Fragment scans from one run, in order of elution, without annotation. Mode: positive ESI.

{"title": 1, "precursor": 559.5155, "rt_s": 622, "mass": [559.5106, 557.4780, 557.4102, 515.4012, 501.3806, 395.0125, 390.1453, 375.1758, 327.1353, 287.0570, 267.1102, 256.0525, 251.0873, 227.0912, 227.0670, 218.9159, 207.1005, 193.0523, 173.0171, 163.1112, 132.9886, 119.9588], "I": [999, 33, 36, 44, 34, 34, 39, 43, 55, 38, 33, 38, 38, 34, 38, 36, 35, 41, 60, 36, 57, 55]}

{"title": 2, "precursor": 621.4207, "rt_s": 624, "mass": [619.4073, 563.4684, 559.5312, 558.0197, 540.0057, 516.2657, 477.9823, 475.9911, 455.9876, 415.9699, 413.9735, 411.9835, 393.9605, 370.1884, 354.9136, 353.9712, 351.9601, 349.9625, 333.9555, 331.9565, 323.1702, 312.9218, 292.9163, 291.9381, 290.9249, 289.9438, 288.9083, 287.9394, 251.1234, 248.8960, 247.9326, 167.9962, 148.0931, 147.9904, 125.9911, 123.1019], "I": [251, 202, 129, 503, 999, 92, 446, 324, 350, 372, 232, 131, 212, 111, 111, 105, 213, 109, 111, 156, 104, 104, 92, 95, 108, 125, 138, 118, 104, 92, 92, 99, 91, 114, 227, 92]}

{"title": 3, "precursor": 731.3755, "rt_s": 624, "mass": [727.6257, 687.4525, 686.4423, 686.4120, 681.7194, 593.3091, 565.4697, 564.4662, 563.4643, 563.3485, 559.4775, 480.2787, 399.2424, 397.2114, 335.1933, 326.8758, 323.2640, 317.2005, 307.2320, 291.0948, 259.0524, 251.1088, 192.9486, 190.9681, 179.1072, 135.0073, 132.9854], "I": [48, 116, 119, 55, 50, 51, 44, 426, 999, 46, 48, 63, 42, 75, 47, 48, 53, 42, 49, 46, 47, 43, 44, 44, 46, 46, 74]}

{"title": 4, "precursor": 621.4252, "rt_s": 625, "mass": [563.4919, 560.5144, 559.5175, 558.0176, 541.0136, 540.0062, 493.9961, 478.9954, 477.9909, 477.0227, 475.9968, 455.9853, 416.9676, 415.9685, 413.9905, 393.9814, 354.9402, 337.1288, 335.1685, 331.9536, 323.1477, 299.0507, 274.9287, 271.0000, 268.9812, 265.9415, 248.0004, 239.0394, 225.0722, 213.0129, 209.9671, 206.1042, 201.0640, 185.0765, 175.0310, 111.9802], "I": [117, 426, 179, 342, 165, 999, 139, 189, 799, 109, 190, 165, 169, 267, 145, 215, 139, 117, 172, 241, 144, 110, 109, 107, 132, 124, 154, 117, 117, 124, 115, 114, 110, 112, 119, 110]}

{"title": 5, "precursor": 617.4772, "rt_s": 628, "mass": [615.5887, 615.5276, 615.4434, 613.5637, 571.5053, 561.5234, 560.5214, 559.5171, 540.0142, 457.9727, 374.9718, 368.9913, 347.0682, 263.9806, 245.0839, 235.0489, 219.1331, 207.1341, 193.0102, 179.0600, 177.0843, 163.1491, 161.0185, 132.9626, 123.0343, 96.0624, 95.0902], "I": [95, 63, 39, 54, 36, 109, 509, 999, 68, 37, 42, 45, 52, 39, 37, 38, 44, 39, 37, 45, 45, 38, 47, 37, 64, 36, 66]}

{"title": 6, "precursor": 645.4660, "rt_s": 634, "mass": [641.0386, 609.0510, 579.4809, 578.4822, 577.4707, 576.9414, 558.9600, 527.2436, 457.3183, 454.1872, 437.2310, 436.2607, 425.1894, 377.1775, 375.2148, 336.9915, 327.1208, 325.1853, 323.1569, 302.2198, 277.1362, 260.0408, 253.1326, 237.0739, 225.1139, 186.9893, 175.0350, 158.9647, 150.9304, 137.0582, 104.1090], "I": [59, 55, 136, 443, 999, 55, 55, 61, 63, 64, 58, 69, 55, 57, 58, 58, 89, 74, 58, 145, 67, 72, 88, 63, 72, 63, 86, 59, 58, 75, 103]}

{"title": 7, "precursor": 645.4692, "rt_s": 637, "mass": [601.3733, 599.4990, 585.3718, 580.4736, 579.4370, 578.4784, 578.4111, 577.4808, 577.4317, 571.1395, 559.5142, 519.2846, 459.1646, 441.9644, 439.2961, 401.2684, 353.1629, 337.0942, 315.1592, 307.1520, 299.2594, 243.0922, 240.1244, 239.1223, 209.0834, 204.0696, 197.0611, 195.1008, 186.8881, 181.0746, 173.1328, 170.0271, 165.1111, 159.0309, 144.0808, 123.0430], "I": [56, 50, 49, 48, 52, 192, 60, 999, 78, 56, 43, 44, 45, 49, 46, 43, 78, 46, 45, 49, 91, 55, 43, 77, 110, 57, 55, 55, 49, 46, 43, 53, 44, 46, 46, 62]}

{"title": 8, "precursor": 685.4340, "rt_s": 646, "mass": [685.4375, 683.3831, 562.7623, 525.3194, 502.9812, 479.0283, 461.1264, 405.2463, 402.2098, 399.2038, 383.1869, 351.1734, 334.1811, 333.8069, 333.2034, 305.1529, 299.1238, 299.0862, 291.0722, 279.0836, 263.0064, 251.1164, 243.1311, 228.2122, 219.0438, 209.0717, 192.1065, 184.8898, 175.0358, 171.9731, 158.9672, 137.0601, 132.9879, 123.0418], "I": [999, 54, 44, 40, 49, 41, 49, 39, 39, 42, 50, 62, 43, 45, 42, 49, 41, 49, 39, 40, 67, 56, 43, 48, 43, 41, 41, 46, 69, 52, 50, 80, 39, 66]}

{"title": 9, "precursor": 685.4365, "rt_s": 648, "mass": [685.4360, 627.5692, 616.6011, 615.5443, 559.5267, 552.3304, 537.2170, 528.3339, 519.2410, 447.3021, 401.1894, 394.1815, 383.1794, 375.1700, 373.9071, 362.9122, 351.1670, 337.1630, 323.1483, 315.1855, 295.1511, 293.1433, 283.1031, 245.0013, 210.0488, 209.0768, 207.0964, 204.9136, 203.0264, 191.0278, 181.0821, 180.9628, 175.0292, 172.9773, 123.0411, 107.0119], "I": [999, 38, 39, 44, 48, 45, 47, 45, 39, 50, 42, 48, 43, 38, 37, 40, 43, 54, 50, 39, 45, 42, 42, 42, 55, 36, 39, 51, 37, 37, 53, 43, 38, 42, 52, 45]}

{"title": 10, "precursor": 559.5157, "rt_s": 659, "mass": [559.5193, 557.4332, 427.3312, 427.1630, 396.9877, 383.2376, 377.2439, 362.2273, 323.1513, 281.0376, 267.1208, 265.0958, 247.0693, 245.0717, 231.0610, 215.0266, 205.0900, 203.0600, 197.0817, 193.0797, 190.0514, 182.0896, 179.0638, 176.9832, 157.9248, 132.9796], "I": [999, 56, 54, 57, 51, 56, 60, 52, 52, 62, 65, 65, 64, 65, 69, 51, 73, 59, 61, 65, 88, 108, 51, 50, 52, 55]}

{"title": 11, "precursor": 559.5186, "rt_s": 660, "mass": [559.5145, 556.2665, 541.4449, 493.1681, 445.2083, 429.2355, 409.2653, 405.3322, 379.0715, 357.2131, 355.9581, 354.0816, 315.1973, 287.1586, 275.0186, 271.0120, 262.0387, 261.1404, 254.0920, 253.1356, 232.0916, 219.0539, 184.9091, 173.1332, 151.0760, 136.0858, 109.1058], "I": [999, 58, 54, 56, 55, 53, 62, 64, 60, 54, 52, 57, 71, 101, 67, 62, 61, 51, 62, 63, 54, 57, 52, 72, 64, 54, 66]}

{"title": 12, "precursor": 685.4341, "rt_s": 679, "mass": [685.4351, 682.3036, 615.5834, 532.9908, 485.3781, 445.2451, 439.0521, 412.9552, 411.9923, 386.9894, 385.2737, 369.1978, 367.1846, 352.1670, 341.0347, 334.9634, 327.1244, 325.1181, 305.1398, 297.1431, 278.0414, 261.0764, 235.1301, 226.9593, 211.0896, 189.0507, 185.8941, 179.1124, 175.0305, 172.0206, 168.0606, 162.0490, 158.9594, 150.9765, 137.0589, 134.9887], "I": [999, 41, 47, 42, 39, 43, 39, 55, 45, 47, 49, 54, 39, 47, 39, 44, 49, 43, 66, 49, 51, 47, 43, 71, 51, 59, 54, 39, 69, 47, 49, 73, 44, 49, 47, 47]}

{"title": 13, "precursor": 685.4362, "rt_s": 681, "mass": [685.4362, 599.5810, 549.2934, 497.2703, 401.2337, 378.8655, 364.1070, 323.1610, 312.9224, 295.1860, 285.1428, 277.1661, 275.1248, 272.9909, 251.0651, 244.0640, 237.1057, 188.0274, 176.0663, 169.0477, 165.9300, 135.0824], "I": [999, 45, 47, 50, 60, 45, 49, 52, 62, 53, 57, 46, 57, 49, 67, 46, 72, 56, 80, 64, 45, 79]}

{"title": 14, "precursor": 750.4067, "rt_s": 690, "mass": [713.3850, 712.4033, 712.3665, 711.3806, 711.2115, 710.3871, 710.3053, 709.3792, 709.2554, 694.3416, 445.3709, 367.1300, 226.9500], "I": [29, 115, 77, 556, 20, 462, 63, 999, 27, 21, 23, 22, 26]}

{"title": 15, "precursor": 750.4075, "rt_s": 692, "mass": [712.3873, 711.3810, 711.2814, 710.3815, 709.3785, 693.3473], "I": [139, 489, 26, 436, 999, 36]}

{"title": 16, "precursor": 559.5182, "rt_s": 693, "mass": [559.5176, 297.8392, 296.7358, 281.1394, 279.0919, 263.9900, 261.1146, 253.1068, 195.1116, 193.0481, 189.0486, 176.0621, 111.1184], "I": [999, 54, 57, 54, 64, 61, 58, 69, 54, 61, 60, 86, 53]}

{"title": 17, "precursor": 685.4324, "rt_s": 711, "mass": [685.4325, 683.6163, 608.3815, 551.4293, 551.3013, 531.3738, 498.1753, 480.9934, 464.2561, 421.1114, 413.2121, 340.0849, 321.1229, 319.1871, 309.0251, 283.0024, 277.0954, 255.1132, 237.1120, 232.9452, 226.9510, 225.0434, 220.0229, 209.1142, 202.9903, 191.0403, 190.8972, 184.9786, 177.0514, 165.0505, 162.9962, 162.0450, 161.0173, 158.9602, 157.0611, 129.0902], "I": [999, 51, 51, 50, 55, 61, 51, 41, 41, 43, 59, 43, 45, 51, 63, 44, 61, 61, 66, 44, 66, 47, 54, 46, 62, 49, 42, 90, 61, 42, 61, 43, 50, 80, 41, 42]}

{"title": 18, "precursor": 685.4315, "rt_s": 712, "mass": [685.4349, 683.2629, 627.4651, 619.5273, 516.4197, 499.2844, 431.2756, 415.1526, 394.1754, 384.1914, 384.1115, 351.1763, 344.2152, 340.9580, 318.1688, 317.1356, 276.9981, 273.0990, 252.8769, 251.1123, 244.0837, 239.0599, 226.9543, 223.0916, 222.9774, 221.0350, 209.0803, 201.0912, 193.0859, 189.0539, 177.0854, 174.9369, 162.9952, 137.0636], "I": [999, 54, 51, 54, 59, 57, 74, 54, 71, 64, 52, 52, 51, 53, 92, 51, 54, 61, 54, 66, 77, 58, 97, 59, 51, 51, 49, 55, 99, 100, 51, 51, 66, 72]}

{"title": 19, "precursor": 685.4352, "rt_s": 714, "mass": [685.4353, 683.3742, 619.5260, 615.5931, 564.3278, 495.1563, 473.3106, 434.9771, 401.1902, 397.1153, 393.1861, 381.1743, 376.9948, 366.0903, 351.1466, 347.2930, 345.1707, 345.1277, 327.0704, 279.1197, 257.9947, 247.0279, 237.1083, 226.9483, 205.0649, 196.9789, 190.0425, 189.0430, 189.0145, 181.0851, 175.0385, 158.9669, 151.0277, 138.0668, 132.9877, 123.0772], "I": [999, 53, 91, 38, 40, 40, 69, 35, 51, 40, 36, 62, 46, 42, 39, 45, 41, 38, 43, 35, 52, 40, 76, 51, 57, 43, 51, 38, 45, 70, 51, 50, 43, 41, 51, 41]}

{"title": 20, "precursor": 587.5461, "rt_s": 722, "mass": [587.5433, 522.9872, 501.4356, 445.2131, 395.1433, 361.1404, 353.1994, 353.1512, 322.1071, 319.1398, 313.2326, 282.9749, 280.9983, 223.0924, 202.9856, 198.9700, 196.0724, 193.0336, 190.0785, 184.9732, 158.9622, 147.0036, 132.9893], "I": [999, 58, 49, 45, 44, 42, 64, 79, 60, 50, 47, 42, 54, 43, 43, 66, 57, 47, 43, 86, 54, 62, 45]}

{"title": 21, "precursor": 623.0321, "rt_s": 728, "mass": [623.0354, 621.2875, 558.0168, 541.0081, 540.0077, 539.9255, 493.9890, 477.9905, 476.9755, 475.9928, 457.9728, 455.9868, 416.7020, 415.9672, 413.9759, 393.9662, 393.1417, 373.9632, 353.9580, 351.9635, 331.9453, 331.0039, 311.9411, 290.9210, 289.9495, 274.9393, 267.9400, 265.1084, 257.0533, 247.9303, 245.9425, 226.0792, 206.9677, 177.0926, 132.9889, 125.0192], "I": [826, 62, 238, 127, 999, 61, 71, 354, 62, 316, 111, 130, 59, 148, 247, 177, 61, 136, 67, 154, 139, 78, 112, 94, 71, 58, 113, 70, 61, 115, 90, 61, 68, 81, 87, 58]}

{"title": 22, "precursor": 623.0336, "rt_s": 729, "mass": [623.0303, 621.4086, 558.0165, 557.9611, 541.0062, 540.0042, 478.9926, 477.9871, 475.9929, 457.9810, 455.9877, 415.9749, 413.9786, 393.9678, 391.9670, 373.9609, 353.9570, 351.9621, 349.9626, 333.9449, 331.9527, 330.9993, 329.9602, 309.9617, 292.9168, 290.9285, 289.9421, 288.9921, 285.8132, 274.9336, 246.9227, 224.9774, 204.9737, 184.8913, 163.1483, 125.9920], "I": [999, 58, 362, 57, 123, 927, 49, 418, 351, 57, 328, 133, 223, 273, 78, 44, 96, 227, 68, 50, 183, 48, 54, 56, 69, 50, 175, 57, 49, 60, 53, 45, 67, 79, 44, 61]}

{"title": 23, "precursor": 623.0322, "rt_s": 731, "mass": [623.0315, 558.0208, 541.0212, 540.0045, 539.9487, 477.9904, 477.0112, 475.9962, 475.9495, 457.9884, 455.9871, 416.9768, 415.9700, 414.9676, 413.9733, 395.9679, 393.9692, 351.9641, 334.9425, 331.9519, 329.9542, 327.9607, 311.9507, 309.9495, 292.9252, 291.9365, 290.9269, 289.9384, 269.9310, 267.9523, 245.9362, 226.9567, 204.9685, 204.0646, 168.0078, 125.9907], "I": [960, 271, 110, 999, 81, 365, 53, 182, 72, 64, 317, 45, 189, 65, 152, 100, 315, 63, 46, 180, 44, 54, 55, 94, 46, 59, 125, 129, 77, 61, 61, 43, 63, 53, 41, 64]}

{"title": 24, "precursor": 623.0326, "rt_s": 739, "mass": [623.0327, 558.0165, 541.0082, 540.0078, 478.9879, 477.9908, 475.9936, 457.9868, 455.9886, 416.9589, 415.9734, 413.9753, 395.9690, 393.9695, 391.9692, 373.9684, 353.9530, 352.9419, 351.9604, 349.9601, 331.9543, 329.9520, 311.9455, 309.9523, 292.9250, 291.9364, 290.9243, 289.9419, 274.9303, 269.9387, 267.9397, 247.9334, 208.9644, 168.0010], "I": [857, 313, 103, 999, 66, 360, 258, 87, 234, 45, 192, 151, 77, 251, 38, 48, 95, 51, 104, 57, 128, 48, 59, 53, 52, 73, 74, 118, 45, 44, 52, 41, 41, 46]}

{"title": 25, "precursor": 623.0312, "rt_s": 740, "mass": [623.0330, 559.0189, 558.0160, 541.0105, 540.0064, 539.9330, 494.0088, 478.9869, 477.9911, 477.0018, 475.9946, 457.9826, 455.9876, 433.9851, 415.9683, 413.9762, 411.9806, 395.9693, 394.9761, 393.9702, 373.9626, 371.9690, 353.9570, 352.9422, 351.9590, 349.9602, 331.9517, 311.9458, 291.9392, 290.9269, 289.9429, 287.9472, 269.9366, 245.9365, 204.9741, 125.9946], "I": [892, 40, 349, 168, 999, 41, 43, 46, 439, 34, 263, 41, 203, 34, 153, 133, 37, 81, 34, 280, 35, 52, 41, 38, 158, 40, 127, 49, 48, 35, 102, 70, 60, 34, 55, 36]}

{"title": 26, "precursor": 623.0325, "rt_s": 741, "mass": [623.0313, 559.0272, 558.0168, 557.9518, 541.0112, 540.0057, 478.9952, 477.9893, 475.9927, 457.9832, 456.9889, 455.9847, 416.9592, 415.9716, 413.9792, 395.9670, 393.9699, 371.9666, 353.9540, 352.9400, 351.9590, 331.9523, 329.9485, 292.9250, 291.9407, 290.9271, 289.9428, 287.9488, 269.9329], "I": [999, 37, 299, 34, 93, 971, 46, 384, 282, 79, 37, 174, 39, 127, 144, 55, 259, 62, 60, 38, 84, 136, 38, 34, 62, 45, 84, 34, 45]}

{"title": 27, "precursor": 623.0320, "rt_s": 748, "mass": [623.0328, 559.0215, 558.0164, 541.0119, 540.0062, 478.9882, 477.9892, 475.9942, 457.9827, 455.9876, 415.9703, 413.9760, 411.9816, 393.9706, 373.9647, 353.9536, 352.9436, 351.9597, 349.9677, 333.9482, 331.9550, 329.9563, 311.9465, 291.9396, 290.9277, 289.9450, 287.9501, 274.9297, 247.9336, 204.9726, 125.9931], "I": [957, 40, 353, 114, 999, 57, 392, 243, 59, 220, 148, 175, 37, 269, 48, 59, 46, 86, 33, 47, 129, 55, 52, 59, 46, 75, 46, 38, 32, 39, 39]}

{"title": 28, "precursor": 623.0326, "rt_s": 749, "mass": [623.0320, 559.0209, 558.0151, 541.0084, 540.0043, 494.0019, 478.9856, 477.9875, 475.9925, 457.9813, 455.9867, 415.9725, 413.9754, 411.9788, 395.9643, 393.9691, 391.9720, 373.9630, 371.9693, 353.9543, 351.9562, 349.9613, 333.9460, 331.9523, 329.9584, 292.9242, 291.9372, 290.9254, 289.9432, 287.9452, 269.9334, 245.9379, 125.9933], "I": [858, 32, 322, 111, 999, 34, 55, 380, 240, 77, 183, 145, 141, 35, 56, 215, 48, 51, 35, 51, 85, 37, 47, 128, 47, 31, 43, 36, 70, 45, 53, 35, 33]}

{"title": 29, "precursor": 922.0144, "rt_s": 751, "mass": [922.0100, 841.7623, 828.4877, 789.9982, 779.7377, 713.9305, 713.5814, 706.7267, 705.9860, 623.0171, 622.0303, 574.2045, 554.6246, 529.7294, 457.1947, 375.8413, 351.7519, 317.8791, 304.2510, 263.9165, 250.9397, 248.9028, 212.1396, 182.9992, 174.8960, 165.0275], "I": [999, 33, 33, 43, 29, 26, 31, 24, 29, 31, 102, 30, 27, 27, 39, 25, 25, 28, 33, 30, 44, 25, 30, 24, 25, 34]}

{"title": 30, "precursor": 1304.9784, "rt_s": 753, "mass": [1304.9822, 747.1920, 725.9929, 724.9919, 713.9542, 712.9540, 711.9526, 711.8849, 705.9738, 704.9614, 703.9640, 703.8679, 703.7514, 702.9752, 701.9604, 701.8669, 685.9526, 684.9546, 683.9478, 682.9631, 681.9529, 663.9408, 661.9395, 643.9173, 637.9527, 622.0240, 619.9494, 602.0142, 583.0243, 582.0158, 437.9573, 322.9128], "I": [46, 28, 22, 55, 74, 60, 139, 30, 49, 71, 555, 22, 22, 149, 999, 45, 164, 56, 354, 56, 157, 33, 27, 31, 63, 52, 27, 92, 32, 143, 23, 29]}

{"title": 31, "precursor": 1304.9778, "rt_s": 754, "mass": [1304.9727, 726.9785, 724.9742, 713.9590, 712.9683, 711.9537, 711.8798, 705.9868, 704.9645, 703.9583, 702.9647, 701.9609, 686.9570, 685.9439, 684.9465, 683.9533, 683.8199, 682.9705, 681.9561, 663.9504, 643.9402, 639.9636, 639.9233, 637.9506, 622.0287, 602.0195, 599.9253, 583.0222, 582.0125, 553.9316, 266.9104], "I": [40, 27, 37, 106, 45, 179, 30, 34, 43, 476, 103, 999, 27, 113, 50, 332, 22, 33, 168, 56, 21, 40, 22, 27, 43, 99, 41, 38, 130, 26, 25]}

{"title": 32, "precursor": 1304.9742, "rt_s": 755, "mass": [1304.9651, 724.9905, 713.9576, 712.9523, 711.9606, 705.9884, 704.9817, 704.9546, 703.9613, 703.8811, 702.9642, 701.9610, 686.9545, 685.9489, 684.9562, 683.9476, 682.9583, 681.9529, 663.9473, 639.9442, 637.9442, 622.0266, 602.0338, 582.0201, 540.9906, 500.0013], "I": [20, 35, 84, 25, 196, 25, 32, 35, 409, 22, 173, 999, 39, 132, 62, 298, 24, 121, 39, 25, 40, 27, 64, 109, 36, 23]}

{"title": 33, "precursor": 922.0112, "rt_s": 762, "mass": [922.0128, 856.5750, 790.0047, 778.1528, 765.6828, 739.9310, 721.9842, 706.1641, 705.9699, 693.6531, 682.6057, 539.9919, 507.7176, 490.6724, 404.8923, 396.8633, 368.8745, 330.8721, 330.1241, 295.9039, 288.8741, 283.8850, 282.8855, 280.8853, 276.9088, 266.9171, 264.8731, 262.9321, 246.8683, 244.2417, 226.8937, 193.0076, 186.9012, 178.9775, 177.9782, 116.9773], "I": [999, 31, 38, 30, 34, 56, 27, 31, 63, 28, 30, 30, 28, 33, 26, 31, 27, 28, 27, 31, 45, 31, 177, 44, 38, 28, 38, 27, 32, 41, 27, 42, 53, 75, 79, 37]}

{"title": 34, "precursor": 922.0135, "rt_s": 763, "mass": [922.0145, 867.8797, 789.9929, 762.9727, 743.9980, 740.9745, 722.9392, 721.9781, 711.9316, 705.9569, 685.2464, 677.9699, 666.9626, 622.0288, 526.7429, 495.9822, 404.8234, 334.7887, 328.9198, 322.0293, 296.9148, 295.9401, 288.8812, 284.8882, 282.8831, 281.8763, 278.8922, 277.9026, 276.9290, 266.9186, 264.9165, 263.8724, 244.8679, 224.8975, 212.9693, 178.9688], "I": [999, 32, 64, 26, 25, 29, 32, 46, 31, 29, 34, 52, 24, 106, 42, 25, 24, 27, 26, 28, 35, 26, 42, 25, 36, 29, 25, 26, 33, 44, 26, 32, 28, 25, 25, 33]}

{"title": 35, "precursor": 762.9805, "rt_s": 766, "mass": [739.9584, 722.9632, 721.9541, 719.9531, 718.9780, 714.0032, 705.9836, 701.9432, 696.9896, 695.9688, 694.9762, 693.9594, 691.9725, 677.9721, 675.9687, 673.9568, 666.9488, 655.9504, 647.9625, 622.0263, 617.9496, 603.0332, 602.0284, 598.0137, 589.9568, 548.0696, 547.9203, 540.0012, 538.0178, 520.0020, 518.0042, 477.9867, 476.0006, 420.9067, 335.9662, 282.8905], "I": [495, 113, 756, 123, 86, 77, 92, 66, 99, 484, 75, 150, 128, 999, 67, 113, 104, 66, 169, 70, 96, 75, 484, 124, 66, 86, 64, 452, 112, 180, 102, 124, 70, 83, 65, 75]}

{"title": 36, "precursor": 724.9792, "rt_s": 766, "mass": [724.9714, 721.9492, 719.9907, 713.9381, 711.9529, 703.9637, 702.9615, 701.9631, 685.9592, 683.9509, 681.9518, 666.9221, 663.9417, 644.0035, 643.8657, 637.9241, 622.0260, 613.9783, 602.0212, 593.7786, 582.0212, 560.9943, 543.6109, 541.0269, 482.7589, 396.8669, 390.8367, 323.8918, 282.8823, 248.9081, 218.8696, 150.9368, 123.9699, 121.9663, 103.0631, 100.1092], "I": [56, 113, 58, 129, 232, 426, 165, 999, 161, 538, 132, 56, 110, 56, 57, 65, 230, 56, 104, 75, 132, 76, 62, 67, 56, 59, 60, 61, 79, 56, 66, 67, 62, 87, 63, 83]}

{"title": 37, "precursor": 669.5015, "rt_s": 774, "mass": [647.9854, 623.0330, 622.0292, 621.9515, 602.0538, 602.0154, 593.9369, 562.0071, 540.0004, 529.6760, 520.0029, 477.9603, 433.7797, 315.8651], "I": [33, 201, 999, 79, 90, 190, 34, 45, 116, 33, 35, 34, 34, 37]}

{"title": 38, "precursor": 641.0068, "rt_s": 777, "mass": [622.0344, 603.0216, 602.0212, 601.9756, 600.6804, 542.0031, 539.9990, 521.9865, 467.7172, 445.6935, 351.9225, 293.9764, 278.8885, 233.9749, 224.9060, 196.9891, 191.9544, 97.9707], "I": [202, 280, 999, 175, 99, 97, 101, 130, 144, 99, 102, 122, 142, 99, 108, 108, 122, 111]}

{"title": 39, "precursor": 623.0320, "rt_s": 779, "mass": [623.0319, 559.0184, 558.0157, 541.0096, 540.0052, 478.9893, 477.9886, 475.9930, 457.9829, 455.9872, 415.9718, 413.9772, 395.9636, 393.9687, 391.9759, 353.9541, 351.9586, 333.9466, 331.9538, 311.9445, 291.9375, 290.9270, 289.9431, 287.9452, 269.9359], "I": [958, 42, 355, 122, 999, 61, 442, 246, 83, 191, 148, 166, 54, 227, 35, 62, 88, 45, 105, 35, 38, 34, 68, 47, 46]}

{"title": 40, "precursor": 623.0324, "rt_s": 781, "mass": [623.0329, 559.0175, 558.0167, 541.0087, 540.0065, 494.0048, 478.9879, 477.9899, 475.9923, 457.9811, 455.9864, 415.9720, 413.9762, 395.9639, 393.9697, 373.9642, 353.9586, 352.9448, 351.9600, 331.9550, 329.9604, 311.9481, 291.9387, 290.9288, 289.9428, 287.9479, 274.9331, 269.9355, 204.9763], "I": [884, 44, 362, 123, 999, 34, 47, 426, 260, 64, 240, 166, 163, 53, 253, 48, 62, 36, 87, 143, 48, 36, 45, 47, 66, 50, 33, 69, 36]}

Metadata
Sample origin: Bacillus subtilis
Instrument: maXis
Study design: Bacillus subtilis EA-CB0015 morphotype strains (ML, S, T, and the combined MLDT) were compared with the wild type. Intracellular and extracellular methanol-water extracts were profiled by LC-MS/MS to see how metabolite profiles differ between morphotypes.
Strain: EA-CB0015
Genotype: morphotype T
Study: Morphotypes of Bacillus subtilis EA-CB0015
